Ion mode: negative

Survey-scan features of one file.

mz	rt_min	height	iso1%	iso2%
304.783	0.32	3.4e1	-	-
250.945	0.34	4.5e1	-	-
248.942	0.49	3.5e1	-	-
158.894	0.58	3.7e1	-	-
161.892	0.63	3.5e1	-	-
246.937	0.65	3.2e1	-	-
288.934	0.71	7.3e2	25	-
500.918	0.71	6.8e2	-	-
516.896	0.71	6.6e2	50	56
402.915	0.71	6.6e2	33	36
274.957	0.71	5.5e2	-	-
273.961	0.71	5.2e2	-	-
501.921	0.71	4.7e2	-	-
386.938	0.71	4.5e2	-	-
532.872	0.71	3.1e2	36	43
387.939	0.71	2.5e2	-	-
418.893	0.71	2.3e2	-	-
646.854	0.71	2.0e2	-	-
304.915	0.71	1.9e2	-	-
114.988	0.71	1.6e2	-	-
426.918	0.71	1.4e2	-	-
130.983	0.71	1.3e2	-	-
330.930	0.71	4.5e1	-	-
102.989	0.71	4.2e1	-	-
146.961	0.73	8.0e1	-	-
128.035	0.83	1.2e2	-	-
245.039	0.85	9.1e2	-	-
333.057	0.85	7.7e2	-	-
195.049	0.85	4.5e2	-	-
259.022	0.85	1.1e2	-	-
171.006	0.85	8.3e1	-	-
565.046	0.87	1.1e3	20	-
603.002	0.87	2.2e2	-	-
535.036	0.88	2.0e2	16	-
404.104	0.88	8.8e1	-	-
606.074	0.90	9.4e2	25	-
135.029	0.90	1.7e2	-	-
341.108	0.92	2.3e2	-	-
911.046	0.94	2.1e3	-	-
372.039	0.94	1.4e3	-	-
859.075	0.94	6.9e2	-	-
440.049	0.94	4.4e2	-	-
1099.152	0.94	3.3e2	-	-
914.046	0.94	3.1e2	-	-
358.025	0.94	2.6e2	-	-
374.041	0.94	2.4e2	-	-
437.808	0.94	1.9e2	-	-
426.027	0.94	1.5e2	-	-
1372.037	0.94	1.4e2	-	-
178.017	0.94	1.2e2	-	-
895.073	0.94	1.0e2	-	-
438.550	0.94	8.3e1	-	-
323.029	0.94	6.8e1	-	-
563.925	0.94	6.5e1	-	-
133.013	0.97	2.9e2	-	-
115.003	0.97	2.2e2	-	-
571.968	0.97	1.9e2	-	-
622.977	0.97	3.1e1	-	-
100.968	0.99	1.4e2	-	-
603.008	0.99	5.0e1	-	-
589.930	0.99	3.4e1	-	-
196.971	1.00	7.0e1	-	-
216.979	1.00	5.4e1	-	-
579.027	1.00	3.4e1	-	-
611.968	1.00	3.4e1	-	-
213.902	1.02	7.4e1	-	-
257.892	1.04	3.3e1	-	-
302.947	1.05	3.0e1	-	-
215.905	1.07	5.3e1	-	-
142.998	1.07	5.1e1	-	-
405.788	1.09	3.0e1	-	-
214.903	1.11	7.4e1	-	-
210.905	1.11	6.5e1	-	-
322.959	1.11	5.6e1	-	-
218.907	1.11	5.2e1	-	-
216.904	1.12	1.1e2	-	-
257.896	1.12	3.4e1	-	-
625.982	1.14	8.4e1	-	-
627.979	1.14	5.5e1	-	-
212.904	1.14	4.8e1	-	-
402.786	1.14	4.0e1	-	-
400.786	1.14	3.8e1	-	-
403.785	1.14	3.5e1	-	-
404.789	1.14	3.5e1	-	-
406.780	1.14	3.4e1	-	-
433.947	1.14	3.2e1	-	-
361.996	1.16	5.7e1	-	-
799.038	1.16	3.9e1	-	-
344.030	1.16	3.4e1	-	-
363.992	1.16	3.0e1	-	-
359.993	1.17	3.3e1	-	-
254.079	1.17	3.2e1	-	-
272.092	1.19	6.9e1	-	-
323.033	1.21	3.8e1	-	-
643.175	1.22	5.7e1	-	-
424.024	1.29	1.5e3	-	-
423.033	1.29	1.4e3	-	-
426.028	1.29	1.4e2	-	-
122.969	1.29	3.8e1	-	-
439.044	1.34	1.3e2	-	-
